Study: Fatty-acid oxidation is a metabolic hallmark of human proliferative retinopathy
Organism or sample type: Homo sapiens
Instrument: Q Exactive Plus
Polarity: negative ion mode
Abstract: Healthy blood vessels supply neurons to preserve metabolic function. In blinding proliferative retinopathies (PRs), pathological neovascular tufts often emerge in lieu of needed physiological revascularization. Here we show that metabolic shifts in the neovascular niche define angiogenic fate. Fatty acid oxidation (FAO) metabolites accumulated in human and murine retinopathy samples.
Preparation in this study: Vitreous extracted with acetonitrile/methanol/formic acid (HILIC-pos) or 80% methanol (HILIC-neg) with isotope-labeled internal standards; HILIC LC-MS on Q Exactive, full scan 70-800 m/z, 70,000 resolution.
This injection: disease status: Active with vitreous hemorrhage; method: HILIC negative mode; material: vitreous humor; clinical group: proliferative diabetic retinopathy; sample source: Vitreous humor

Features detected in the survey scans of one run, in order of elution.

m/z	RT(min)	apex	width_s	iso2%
172.950	12.86	3.3e5	9	-
89.024	12.87	9.2e5	1	-
141.017	12.89	1.7e6	3	-
89.024	12.89	1.0e6	2	-
76.970	12.92	1.2e6	2	-
95.980	12.93	4.1e5	8	-
157.123	12.93	1.3e5	26	-
89.024	12.94	1.0e6	3	-
136.991	12.99	3.9e5	12	-
89.024	12.99	1.0e6	3	-
172.951	12.99	3.3e5	4	-
172.951	13.00	3.9e5	9	-
76.970	13.00	1.4e6	6	-
76.970	13.03	1.3e6	1	-
142.017	13.04	4.2e5	5	-
232.936	13.04	1.3e5	38	-
76.970	13.05	1.4e6	2	-
89.024	13.06	1.0e6	2	-
95.980	13.06	4.3e5	10	-
172.951	13.08	3.7e5	3	-
76.970	13.10	1.4e6	1	-
89.024	13.10	1.1e6	2	-
172.951	13.10	3.7e5	7	-
141.017	13.10	1.7e6	1	-
76.970	13.13	1.4e6	5	-
89.024	13.13	1.0e6	3	-
120.022	13.14	5.0e5	4	-
212.065	13.18	1.4e5	25	-
172.951	13.20	3.7e5	7	-
141.017	13.21	1.7e6	2	-
76.970	13.21	1.3e6	4	-
89.024	13.21	1.1e6	3	-
312.899	13.26	8.2e5	188	-
172.952	13.26	3.3e5	2	-
353.858	13.26	1.9e5	141	-
173.962	13.26	1.5e5	5	-
89.024	13.27	1.1e6	5	-
120.022	13.27	3.4e5	1	-
76.970	13.28	1.4e6	3	-
212.065	13.30	1.4e5	21	-
172.951	13.30	3.6e5	12	-
76.970	13.31	1.3e6	3	-
76.970	13.32	1.4e6	2	-
76.970	13.35	1.4e6	4	-
89.024	13.36	1.1e6	2	-
95.980	13.39	4.2e5	14	-
120.022	13.41	3.3e5	4	-
173.961	13.43	1.4e5	6	-
117.019	13.43	1.9e5	11	-
141.017	13.44	1.6e6	2	-
76.970	13.44	1.3e6	3	-
172.950	13.45	3.5e5	8	-
172.951	13.45	3.3e5	11	-
141.017	13.45	1.6e6	1	-
120.022	13.46	2.9e5	4	-
76.970	13.48	1.2e6	2	-
89.024	13.49	1.0e6	1	-
76.970	13.49	1.4e6	3	-
273.053	13.49	1.3e5	2	-
136.991	13.50	3.6e5	22	-
76.970	13.53	1.1e6	2	-
120.022	13.53	2.9e5	2	-
89.024	13.55	1.0e6	3	-
76.970	13.56	1.4e6	1	-
172.951	13.56	3.6e5	12	-
76.970	13.57	1.1e6	1	-
136.991	13.58	3.4e5	3	-
212.066	13.58	1.5e5	11	-
120.022	13.58	2.8e5	9	-
173.962	13.58	1.6e5	11	-
76.970	13.61	1.3e6	2	-
212.065	13.61	1.3e5	7	-
89.024	13.63	1.0e6	3	-
76.970	13.66	1.4e6	2	-
212.066	13.68	1.4e5	6	-
89.024	13.68	1.0e6	2	-
141.017	13.69	1.7e6	3	-
76.970	13.73	1.5e6	2	-
313.931	13.73	5.9e5	142	-
120.022	13.73	2.9e5	4	-
141.017	13.74	1.6e6	12	-
89.024	13.74	1.2e6	3	-
136.991	13.74	4.0e5	9	-
172.951	13.75	3.9e5	10	-
136.991	13.77	3.0e5	1	-
76.970	13.78	1.6e6	1	-
173.962	13.78	1.4e5	8	-
391.909	13.78	1.9e5	126	-
172.948	13.79	1.9e5	6	-
228.705	13.79	1.4e5	2	-
76.970	13.79	1.6e6	2	-
172.951	13.79	3.9e5	12	-
89.024	13.80	1.1e6	6	-
120.022	13.80	2.5e5	3	-
76.970	13.82	1.6e6	1	-
120.022	13.83	2.8e5	3	-
120.022	13.85	2.5e5	8	-
365.556	13.86	2.6e5	21	-
136.991	13.86	4.6e5	54	-
116.929	13.87	4.4e5	32	-
212.065	13.87	2.0e5	7	-
237.030	13.87	1.8e5	15	-
115.004	13.87	1.4e5	23	-
156.005	13.87	1.3e5	95	-
228.370	13.87	3.0e5	16	-
199.044	13.88	1.7e5	14	-
243.034	13.88	5.8e5	28	-
95.980	13.88	5.6e5	10	-
156.001	13.89	2.4e5	221	-
172.952	13.90	3.6e5	2	-
410.585	13.91	3.6e5	17	-
213.707	13.91	2.1e5	13	-
89.024	13.91	1.3e6	2	-
172.966	13.91	4.7e5	80	-
243.368	13.91	2.7e5	13	-
364.562	13.91	1.7e5	9	-
365.054	13.93	5.8e5	29	-
273.387	13.94	1.5e5	4	-
89.024	13.94	1.3e6	4	-
96.977	13.94	3.5e5	273	-
410.083	13.95	6.6e5	25	-
108.996	13.95	3.9e5	6	-
258.390	13.97	1.4e5	10	-
172.950	13.98	4.1e5	9	-
273.053	14.01	2.5e5	13	-
76.970	14.01	1.7e6	1	-
89.024	14.01	1.3e6	2	-
141.017	14.02	1.6e6	12	-
172.951	14.02	4.1e5	13	-
172.952	14.04	3.9e5	3	-
77.970	14.04	1.6e5	36	-
494.302	14.05	2.9e5	65	-
175.051	14.05	1.3e5	10	-
95.980	14.06	5.9e5	13	-
119.017	14.07	3.8e5	19	-
173.961	14.09	1.4e5	3	-
89.024	14.09	1.5e6	2	-
155.947	14.10	8.6e5	143	-
172.966	14.10	4.0e5	49	-
212.086	14.10	2.6e5	63	-
108.996	14.11	7.6e5	5	-
407.281	14.11	7.5e5	48	-
433.297	14.11	6.9e5	46	-
175.051	14.11	1.3e5	7	-
119.017	14.11	3.9e5	3	-
143.743	14.12	1.3e5	65	-
172.951	14.13	4.5e5	9	-
212.065	14.13	3.1e5	30	-
408.284	14.13	1.6e5	29	-
119.017	14.14	3.9e5	2	-
451.307	14.14	1.4e5	24	-
175.035	14.14	1.3e5	6	-
175.051	14.15	1.4e5	7	-
89.024	14.15	1.7e6	5	-
141.017	14.15	1.6e6	5	-
512.331	14.15	4.0e5	48	-
215.074	14.15	2.4e5	53	-
212.083	14.15	2.3e5	22	-
365.223	14.15	1.5e5	42	-
214.079	14.15	1.3e5	25	-
468.286	14.16	3.7e5	46	-
554.372	14.16	1.7e5	40	-
172.952	14.16	3.7e5	3	-
96.976	14.17	2.9e5	62	-
310.036	14.17	2.3e5	33	-
194.979	14.17	1.3e5	43	-
486.316	14.17	1.3e5	28	-
511.328	14.18	1.5e6	51	-
95.980	14.18	5.2e5	9	-
315.254	14.18	3.7e5	11	-
173.009	14.18	3.5e5	54	-
425.292	14.18	2.8e5	45	-
173.962	14.18	1.9e5	8	-
132.996	14.18	1.7e5	51	-
691.387	14.18	1.6e5	10	-
235.954	14.19	4.6e5	60	-
105.019	14.20	2.8e5	59	-
599.381	14.20	1.5e5	43	-
172.952	14.21	3.4e5	2	-
434.300	14.21	1.7e5	37	-
313.042	14.22	2.3e5	79	-
308.101	14.22	1.6e5	11	-
214.082	14.22	1.7e5	49	-
364.239	14.24	1.8e5	29	-
307.098	14.24	6.0e5	16	-
485.313	14.24	5.1e5	46	-
537.343	14.25	2.5e5	50	-
172.950	14.26	3.6e5	5	-
172.968	14.26	1.7e5	46	-
175.050	14.26	1.4e5	11	-
89.024	14.27	1.7e6	3	-
141.017	14.27	1.6e6	2	-
449.292	14.27	1.7e5	30	-
492.286	14.27	1.6e5	47	-
467.302	14.27	1.5e5	26	-
390.255	14.29	2.1e5	37	-
76.970	14.29	1.7e6	2	-
108.996	14.30	9.7e5	13	-
95.980	14.30	4.6e5	27	-
233.155	14.30	1.6e5	15	-
172.951	14.31	3.5e5	5	-
493.318	14.31	1.8e5	40	-
205.160	14.32	1.4e5	4	-
274.060	14.33	4.9e5	68	-
369.105	14.33	1.3e5	49	-
172.951	14.37	3.5e5	6	-
141.017	14.38	1.6e6	2	-
86.000	14.38	2.7e5	11	-
173.962	14.38	1.4e5	10	-
212.066	14.38	2.5e5	12	-
254.020	14.39	1.4e5	27	-
76.970	14.39	1.5e6	1	-
635.360	14.39	1.4e5	29	-
172.951	14.39	3.1e5	7	-
175.051	14.39	1.3e5	13	-
108.996	14.40	8.2e5	2	-
497.276	14.40	1.5e5	45	-
172.951	14.40	3.5e5	7	-
514.302	14.40	2.8e5	37	-
212.066	14.40	2.5e5	24	-
175.036	14.40	1.4e5	11	-
108.996	14.43	7.6e5	1	-
108.996	14.45	8.4e5	2	-
175.051	14.45	1.3e5	2	-
76.970	14.45	1.3e6	2	-
141.017	14.46	1.7e6	2	-
76.970	14.46	1.2e6	1	-
86.000	14.47	3.6e5	7	-
199.170	14.47	1.5e5	11	-
175.036	14.48	1.4e5	6	-
265.148	14.49	5.2e5	5	-
76.970	14.50	1.2e6	2	-
141.017	14.50	1.6e6	2	-
337.206	14.51	2.0e5	4	-
76.970	14.52	1.2e6	2	-
172.951	14.53	3.4e5	7	-
175.036	14.53	1.6e5	12	-
277.184	14.53	1.4e5	7	-
311.169	14.53	3.0e5	6	-
212.066	14.54	2.1e5	9	-
108.996	14.54	7.9e5	3	-
325.185	14.56	3.3e5	6	14
119.017	14.58	3.8e5	12	-
175.051	14.58	1.5e5	20	-
293.179	14.58	4.3e5	4	-
86.000	14.58	4.1e5	6	-
172.951	14.59	3.1e5	7	-
227.202	14.59	8.1e5	6	-
339.200	14.59	3.5e5	6	-
351.094	14.59	1.3e5	48	-
253.217	14.60	1.4e5	6	-
319.232	14.60	2.4e5	15	-
212.065	14.60	2.6e5	7	-
307.195	14.60	1.6e5	5	-
108.996	14.61	8.1e5	1	-
305.216	14.61	3.8e5	9	-
108.996	14.63	9.2e5	1	-
86.000	14.63	4.5e5	3	-
172.950	14.63	3.1e5	12	-
108.996	14.64	8.6e5	2	-
241.217	14.64	1.9e5	8	-
177.040	14.67	7.2e5	72	-
250.145	14.67	3.1e5	6	-
105.989	14.67	2.5e5	10	-
108.996	14.67	8.6e5	3	-
212.065	14.68	2.3e5	11	-
281.249	14.70	4.0e5	7	-
175.036	14.70	1.5e5	13	-
269.249	14.70	1.3e5	10	-
175.051	14.71	1.5e5	16	-
220.065	14.71	1.4e5	57	-
172.952	14.71	2.7e5	8	-
212.066	14.71	2.1e5	11	-
108.996	14.72	7.9e5	6	-
86.000	14.72	5.0e5	5	-
175.036	14.72	1.5e5	6	-
86.000	14.75	5.6e5	2	-
76.970	14.78	8.8e5	4	-
352.038	14.78	4.3e5	92	-
283.264	14.80	1.5e6	7	-
86.000	14.80	5.5e5	2	-
172.950	14.82	2.4e5	13	-
175.035	14.83	1.4e5	8	-
211.065	14.83	4.3e5	90	-
76.970	14.84	5.3e5	1	-
103.040	14.84	1.3e5	16	-
90.028	14.84	1.3e5	18	-
172.952	14.84	2.5e5	6	-
366.053	14.84	2.0e5	77	-
175.037	14.84	1.3e5	2	-
175.051	14.85	1.5e5	12	-
121.030	14.87	1.8e5	79	-
76.970	14.88	5.0e5	2	-
129.056	14.88	1.3e5	16	-
175.035	14.88	1.3e5	6	-
86.000	14.88	5.6e5	5	-
115.040	14.88	2.1e5	16	-
105.019	14.91	2.3e5	35	-
76.970	14.91	6.2e5	2	-
86.000	14.93	6.3e5	3	-
105.989	14.93	2.8e5	20	-
108.996	14.94	6.6e5	6	-
212.064	14.95	1.5e5	4	-
175.035	14.96	1.5e5	8	-
76.970	14.98	8.2e5	4	-
175.051	15.00	1.3e5	11	-
108.996	15.01	9.4e5	4	-
141.017	15.01	1.7e6	1	-
86.000	15.01	6.4e5	8	-
76.970	15.03	9.7e5	3	-
172.952	15.04	2.4e5	7	-
172.950	15.04	2.3e5	11	-
175.035	15.04	1.5e5	4	-
105.989	15.07	2.8e5	28	-
286.105	15.07	1.5e5	92	-
141.017	15.08	1.7e6	5	-
177.040	15.08	7.1e5	2	-
119.017	15.09	4.1e5	4	-
86.000	15.11	6.1e5	3	-
89.024	15.15	1.7e6	3	-
175.036	15.15	1.5e5	8	-
172.952	15.15	2.4e5	3	-
86.000	15.17	6.1e5	2	-
89.024	15.20	1.5e6	2	-
86.000	15.20	6.1e5	3	-
172.952	15.22	2.2e5	11	-
175.037	15.22	1.6e5	3	-
172.950	15.23	2.5e5	16	-
175.036	15.23	1.8e5	10	-
212.061	15.24	1.6e5	11	-
177.040	15.24	8.1e5	5	-
141.017	15.25	1.7e6	3	-
123.012	15.25	5.0e5	6	-
89.024	15.29	1.5e6	2	-
141.017	15.31	1.6e6	3	-
90.986	15.32	9.6e5	8	-
119.017	15.34	5.9e5	14	-
90.986	15.35	1.1e6	2	-
175.037	15.35	1.8e5	2	-
175.035	15.35	1.8e5	12	-
78.967	15.36	1.3e5	4	-
175.051	15.36	1.8e5	5	-
90.986	15.37	1.2e6	1	-
123.012	15.37	1.1e6	6	-
109.996	15.37	3.9e5	9	-
177.040	15.38	8.6e5	10	-
78.967	15.38	1.6e5	2	-
175.036	15.41	1.7e5	6	-
90.986	15.41	1.3e6	3	-
110.993	15.42	2.9e5	10	-
172.950	15.42	1.6e5	1	-
89.024	15.42	1.5e6	2	-
86.000	15.42	5.6e5	2	-
175.051	15.42	1.8e5	6	-
78.967	15.43	1.7e5	6	-
89.024	15.45	1.2e6	2	-
86.000	15.46	4.9e5	2	-
141.001	15.47	1.4e5	6	-
306.962	15.48	1.3e5	9	-
109.996	15.50	5.3e5	5	-
96.977	15.50	3.0e5	25	-
212.058	15.50	1.6e5	6	-
141.001	15.50	1.3e5	2	-
172.950	15.50	1.7e5	8	-
89.024	15.52	1.4e6	4	-
96.977	15.52	2.4e5	3	-
172.952	15.53	2.0e5	2	-
175.036	15.54	1.8e5	8	-
110.993	15.55	4.1e5	7	-
175.051	15.55	1.9e5	6	-
175.036	15.57	2.1e5	3	-
172.950	15.57	1.6e5	10	-
89.024	15.58	1.4e6	5	-
109.996	15.58	5.8e5	5	-
96.977	15.58	2.7e5	2	-
141.001	15.58	1.5e5	7	-
177.040	15.59	9.4e5	10	-
110.993	15.59	4.3e5	2	-
175.051	15.59	1.9e5	7	-
78.967	15.60	1.9e5	4	-
175.037	15.60	1.8e5	1	-
212.059	15.60	1.7e5	8	-
119.017	15.61	7.2e5	7	-
96.977	15.62	2.6e5	3	-
119.017	15.63	7.5e5	7	-
141.001	15.64	1.4e5	2	-
110.993	15.66	4.6e5	4	-
125.009	15.66	1.3e5	6	-
96.977	15.66	2.7e5	3	-
141.001	15.67	1.4e5	1	-
89.024	15.68	1.3e6	1	-
175.050	15.68	1.8e5	2	-
78.967	15.68	1.8e5	4	-
172.950	15.70	1.5e5	8	-
108.999	15.71	2.4e5	2	-
175.051	15.71	2.0e5	5	-
78.967	15.71	2.0e5	2	-
109.000	15.71	1.4e5	3	-
109.996	15.73	7.7e5	11	-
141.001	15.74	1.4e5	2	-
